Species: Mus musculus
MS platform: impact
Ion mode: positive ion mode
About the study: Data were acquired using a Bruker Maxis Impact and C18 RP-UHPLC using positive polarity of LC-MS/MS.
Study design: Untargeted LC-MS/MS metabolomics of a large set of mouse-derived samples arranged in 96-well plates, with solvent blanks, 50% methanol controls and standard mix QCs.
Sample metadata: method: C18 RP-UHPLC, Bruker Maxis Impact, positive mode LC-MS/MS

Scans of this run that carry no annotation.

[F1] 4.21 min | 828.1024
201.125=41; 219.134=77; 269.109=38; 323.173=67; 380.177=30; 392.194=100; 397.168=29; 410.203=47; 485.241=54; 491.264=37; 673.351=33; 682.353=58; 682.856=30; 747.873=42; 748.373=43; 821.409=39; 821.911=44; 822.413=38

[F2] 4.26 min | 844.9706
183.150=40; 211.145=51; 216.099=75; 217.083=100; 234.109=91; 242.151=49; 324.229=27; 347.194=46; 452.289=32; 557.332=92; 558.334=34; 566.804=33; 615.333=45; 615.834=51; 671.875=34; 672.376=28; 792.448=29; 809.383=30

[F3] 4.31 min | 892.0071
136.076=60; 169.134=22; 181.098=38; 183.150=15; 197.130=20; 211.145=16; 258.109=14; 275.105=18; 292.131=100; 293.134=14; 342.241=41; 421.175=67; 422.176=14; 617.297=15; 681.422=30; 681.924=23; 730.380=17; 892.007=87

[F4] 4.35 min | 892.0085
136.075=71; 169.135=22; 181.098=33; 183.149=17; 197.129=26; 211.146=18; 258.109=14; 275.105=20; 292.131=100; 293.135=15; 342.240=39; 421.174=58; 422.176=17; 681.423=26; 681.923=22; 682.424=12; 730.380=14; 892.010=56

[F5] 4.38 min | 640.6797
86.096=4; 119.049=4; 136.076=100; 137.080=8; 147.045=8; 169.135=11; 181.098=33; 197.130=5; 202.088=4; 230.114=5; 258.079=4; 258.110=5; 264.135=5; 275.105=8; 292.130=21; 421.174=4; 525.932=4; 595.325=5

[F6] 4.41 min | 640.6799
91.054=4; 136.076=100; 137.080=10; 147.044=6; 169.138=6; 181.098=31; 182.100=4; 197.130=5; 202.087=5; 230.114=6; 258.110=5; 264.135=4; 275.102=5; 292.130=16; 293.133=4; 421.170=5; 554.247=5; 595.331=5

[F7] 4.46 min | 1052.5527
217.135=10; 227.104=24; 245.130=11; 318.183=10; 326.173=31; 471.226=16; 491.253=100; 492.257=26; 534.311=9; 562.306=16; 570.296=18; 735.376=87; 736.379=38; 737.381=9; 806.413=25; 807.416=12; 887.472=15; 1052.552=65

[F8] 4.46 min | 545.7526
120.081=33; 326.144=8; 335.160=20; 349.155=10; 358.161=35; 358.663=18; 390.676=8; 399.681=100; 400.183=50; 400.683=14; 413.679=37; 414.180=17; 422.685=17; 423.183=11; 449.215=8; 472.218=26; 472.720=11; 545.754=28

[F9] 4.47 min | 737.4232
70.065=9; 110.071=12; 183.150=67; 189.088=15; 211.145=56; 217.083=41; 245.187=20; 251.151=11; 316.152=13; 342.241=100; 343.244=21; 461.738=12; 510.265=9; 566.807=12; 607.325=10; 615.334=21; 615.835=16; 672.325=12

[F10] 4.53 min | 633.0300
70.066=9; 86.097=42; 116.072=17; 136.075=65; 169.134=40; 183.150=18; 197.128=26; 202.086=17; 227.104=14; 231.171=38; 247.109=11; 273.109=13; 279.135=100; 280.139=11; 307.130=73; 308.135=13; 436.173=21; 510.805=11

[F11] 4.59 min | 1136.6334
147.077=7; 260.162=9; 296.199=4; 342.184=10; 427.274=4; 455.268=13; 456.269=4; 504.284=6; 601.338=100; 602.341=33; 603.342=7; 638.355=7; 700.406=7; 887.973=6; 888.476=6; 933.545=4; 1032.616=10; 1033.620=5

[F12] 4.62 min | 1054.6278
136.076=17; 199.182=14; 227.176=27; 258.110=12; 292.131=30; 390.241=14; 421.175=29; 441.310=25; 518.300=20; 534.260=14; 619.349=10; 647.344=52; 648.347=18; 939.044=12; 939.546=13; 956.552=12; 995.586=10; 1054.629=100

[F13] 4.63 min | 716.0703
86.096=50; 136.075=85; 137.078=9; 169.133=14; 181.098=17; 197.131=10; 199.181=100; 200.184=11; 227.176=48; 231.172=16; 249.161=12; 292.132=28; 601.323=18; 629.688=12; 640.342=9; 641.021=10; 677.380=12; 716.067=51

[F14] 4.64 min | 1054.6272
136.076=25; 199.182=19; 211.145=12; 227.177=39; 258.109=18; 292.131=40; 390.241=18; 421.174=35; 441.310=32; 518.301=26; 534.259=19; 619.349=15; 647.343=64; 648.347=22; 939.043=14; 939.547=12; 956.550=14; 1054.627=100

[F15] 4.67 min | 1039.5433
120.081=25; 159.113=14; 212.141=16; 217.134=15; 226.120=21; 278.151=16; 313.151=15; 323.173=42; 392.195=54; 393.194=17; 395.226=16; 410.205=29; 428.218=29; 491.263=37; 640.370=100; 641.371=31; 809.383=17; 922.466=17

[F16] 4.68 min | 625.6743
393.973=4; 455.986=4; 475.996=6; 477.994=9; 478.987=5; 540.009=18; 541.012=6; 558.018=7; 559.023=3; 622.033=100; 623.034=78; 624.035=17

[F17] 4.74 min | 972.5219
136.076=73; 217.135=73; 227.104=38; 235.145=100; 245.130=53; 263.140=66; 340.163=48; 360.195=25; 453.248=25; 475.224=52; 583.326=26; 700.364=32; 700.862=23; 709.704=27; 710.039=29; 710.373=24; 756.901=29; 757.406=28

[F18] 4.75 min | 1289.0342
199.109=7; 227.104=35; 249.128=7; 326.173=35; 342.183=8; 455.268=17; 475.225=100; 476.228=22; 583.328=65; 584.331=20; 603.283=8; 638.354=13; 887.973=11; 888.473=12; 1032.615=14; 1033.618=7; 1057.546=30; 1058.548=16

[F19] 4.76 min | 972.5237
136.076=70; 217.135=72; 226.120=28; 227.104=34; 235.145=100; 245.129=48; 263.141=68; 296.202=24; 326.172=25; 340.164=50; 360.194=30; 453.248=28; 475.227=45; 583.328=31; 700.366=24; 709.703=24; 710.038=31; 710.374=28

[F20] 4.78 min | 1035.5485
120.081=24; 159.111=13; 226.120=17; 278.152=13; 295.142=16; 296.162=14; 323.173=45; 392.196=63; 393.197=15; 395.231=21; 410.205=42; 491.262=38; 509.277=13; 526.274=23; 543.313=14; 640.370=100; 641.374=34; 922.467=14

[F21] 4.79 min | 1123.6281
147.076=6; 245.131=5; 260.161=8; 340.164=12; 342.183=8; 455.267=11; 504.284=5; 601.338=100; 602.341=30; 603.344=6; 638.355=10; 700.408=7; 867.971=6; 868.471=6; 871.476=6; 933.548=6; 1032.616=18; 1033.617=10

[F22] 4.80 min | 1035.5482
120.081=22; 212.140=13; 226.120=13; 278.150=11; 295.142=13; 296.162=14; 323.173=39; 392.195=56; 393.196=14; 395.232=18; 410.204=36; 491.264=30; 526.275=16; 543.314=12; 640.369=100; 641.374=30; 673.340=12; 942.833=12

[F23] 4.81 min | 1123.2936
147.077=7; 260.162=8; 340.164=10; 342.182=9; 453.246=4; 455.267=12; 504.283=5; 601.337=100; 602.340=34; 603.344=8; 638.354=9; 700.407=8; 867.970=7; 868.470=6; 871.475=5; 933.547=5; 1032.615=18; 1033.618=9

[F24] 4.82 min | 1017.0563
136.077=28; 169.134=24; 173.128=35; 197.129=30; 201.123=57; 226.119=32; 227.104=90; 245.128=25; 296.198=30; 300.191=48; 308.199=22; 326.174=43; 340.161=25; 455.268=30; 475.224=78; 583.327=100; 584.325=42; 638.352=46

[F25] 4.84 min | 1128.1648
233.165=27; 258.110=12; 261.161=62; 262.165=12; 292.131=21; 374.246=53; 375.249=13; 405.217=15; 421.174=18; 441.310=35; 537.312=18; 601.339=22; 665.368=20; 794.414=56; 795.414=20; 1012.576=13; 1013.079=11; 1128.161=100

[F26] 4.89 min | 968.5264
86.096=19; 169.133=19; 183.150=32; 197.129=23; 211.146=39; 217.135=24; 227.104=19; 235.144=20; 245.129=20; 263.140=17; 326.174=40; 340.162=22; 342.240=100; 343.243=17; 365.218=16; 453.246=17; 475.226=34; 583.324=16

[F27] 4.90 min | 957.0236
226.119=33; 227.104=88; 245.129=29; 249.127=39; 326.174=54; 340.164=63; 342.184=29; 365.221=30; 453.247=42; 455.267=39; 475.224=100; 583.327=94; 584.333=39; 609.339=27; 638.354=39; 867.968=26; 868.471=29; 933.541=37

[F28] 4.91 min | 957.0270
199.108=30; 217.134=30; 226.120=35; 227.104=78; 245.130=29; 249.128=31; 326.173=46; 340.163=66; 342.183=35; 365.221=30; 453.248=37; 455.266=36; 475.226=96; 583.328=100; 584.332=34; 609.343=26; 638.355=43; 809.424=27

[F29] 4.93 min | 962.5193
136.076=43; 217.133=45; 226.120=42; 227.104=79; 235.145=44; 245.128=44; 249.126=32; 263.140=43; 296.201=33; 326.172=53; 340.164=100; 342.181=34; 365.221=49; 453.248=39; 475.226=86; 583.326=54; 609.340=32; 638.352=32

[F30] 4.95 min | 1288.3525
217.135=14; 227.103=29; 235.146=10; 245.129=18; 263.140=17; 326.174=28; 340.165=10; 360.194=18; 365.221=14; 475.225=100; 476.227=22; 507.263=11; 583.327=24; 638.353=10; 1056.568=10; 1057.550=23; 1058.552=13; 1288.349=27

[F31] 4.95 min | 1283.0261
227.104=30; 245.130=12; 326.174=34; 340.163=16; 360.195=11; 475.225=100; 476.228=24; 583.326=35; 584.330=12; 638.355=18; 867.967=11; 868.471=10; 871.477=11; 1056.068=17; 1056.571=20; 1057.073=10; 1057.554=24; 1058.547=12

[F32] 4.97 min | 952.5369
226.120=48; 227.104=98; 245.131=32; 263.140=32; 326.173=53; 340.163=79; 342.182=33; 365.220=39; 453.247=39; 455.268=41; 457.268=60; 475.227=45; 583.328=100; 584.327=37; 638.356=50; 809.420=33; 867.972=33; 933.549=32

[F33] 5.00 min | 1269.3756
227.104=31; 296.199=11; 326.172=34; 340.163=12; 409.247=10; 455.269=16; 457.269=100; 458.272=22; 537.307=10; 583.327=67; 584.330=20; 585.329=14; 638.355=27; 871.474=11; 1032.613=22; 1033.615=14; 1039.590=34; 1040.593=21

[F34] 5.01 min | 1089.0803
120.081=23; 187.144=26; 201.125=19; 226.120=20; 295.139=20; 323.175=54; 392.195=100; 393.198=24; 395.228=25; 410.207=66; 411.206=17; 491.264=69; 509.273=26; 526.270=28; 640.368=80; 641.372=31; 673.336=22; 840.486=25

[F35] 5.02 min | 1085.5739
120.081=40; 187.144=27; 219.135=23; 226.119=28; 296.160=23; 323.172=83; 332.220=34; 392.194=100; 393.194=22; 395.231=35; 410.206=85; 491.264=66; 509.274=28; 526.274=34; 640.368=76; 641.371=29; 673.339=27; 840.484=27

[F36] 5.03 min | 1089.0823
120.080=40; 187.146=28; 219.136=34; 295.142=38; 323.172=68; 392.193=100; 393.199=32; 395.229=28; 410.207=77; 491.261=67; 492.269=30; 509.273=35; 526.274=27; 622.359=28; 640.370=93; 641.376=42; 673.341=31; 840.487=39

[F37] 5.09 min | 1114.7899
120.079=22; 169.134=26; 187.108=14; 197.129=29; 212.138=13; 295.143=19; 323.173=46; 326.173=61; 392.195=78; 393.198=14; 395.230=20; 410.205=44; 491.263=32; 492.266=13; 526.272=22; 543.315=14; 640.370=100; 641.371=32

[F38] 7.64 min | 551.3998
131.002=12; 149.013=19; 167.023=9; 197.120=30; 206.125=24; 243.144=15; 263.236=9; 319.195=12; 320.200=4; 337.205=64; 337.275=4; 338.210=16; 355.218=11; 356.220=3; 374.260=100; 374.762=54; 375.262=15; 393.234=7

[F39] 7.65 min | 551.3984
95.085=7; 123.118=5; 131.002=23; 149.012=27; 167.023=13; 197.120=36; 206.125=39; 243.143=17; 263.239=12; 319.195=16; 337.207=94; 337.275=7; 338.210=17; 355.217=13; 374.259=100; 374.761=55; 375.261=14; 393.233=8

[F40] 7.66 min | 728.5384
197.121=4; 206.125=5; 243.144=5; 337.206=6; 374.259=52; 374.761=27; 375.262=8; 377.268=100; 378.271=16

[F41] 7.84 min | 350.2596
95.088=5; 99.021=6; 112.027=54; 112.992=6; 121.034=16; 131.001=29; 149.012=34; 167.023=20; 223.049=33; 224.057=5; 231.144=8; 295.194=8; 313.205=25; 314.206=6; 331.217=100; 332.220=14

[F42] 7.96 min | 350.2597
93.019=5; 109.104=5; 112.027=16; 121.032=5; 131.002=27; 149.012=30; 167.022=14; 223.050=16; 231.138=6; 295.193=10; 313.205=42; 313.277=5; 314.209=6; 331.215=100; 332.222=12

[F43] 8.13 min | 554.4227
112.028=8; 123.116=5; 149.013=11; 167.023=5; 207.133=13; 223.050=15; 244.151=42; 321.214=10; 339.221=63; 339.294=6; 340.228=13; 357.233=28; 376.276=100; 376.776=51; 377.278=11; 378.277=6; 395.244=11; 551.635=8

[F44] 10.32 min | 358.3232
133.976=8; 203.144=8; 204.148=5; 205.159=7; 217.159=8; 219.175=100; 220.180=18; 273.221=9; 274.228=5; 343.300=23

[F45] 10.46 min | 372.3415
177.130=5; 217.157=25; 218.162=7; 233.190=100; 234.191=20
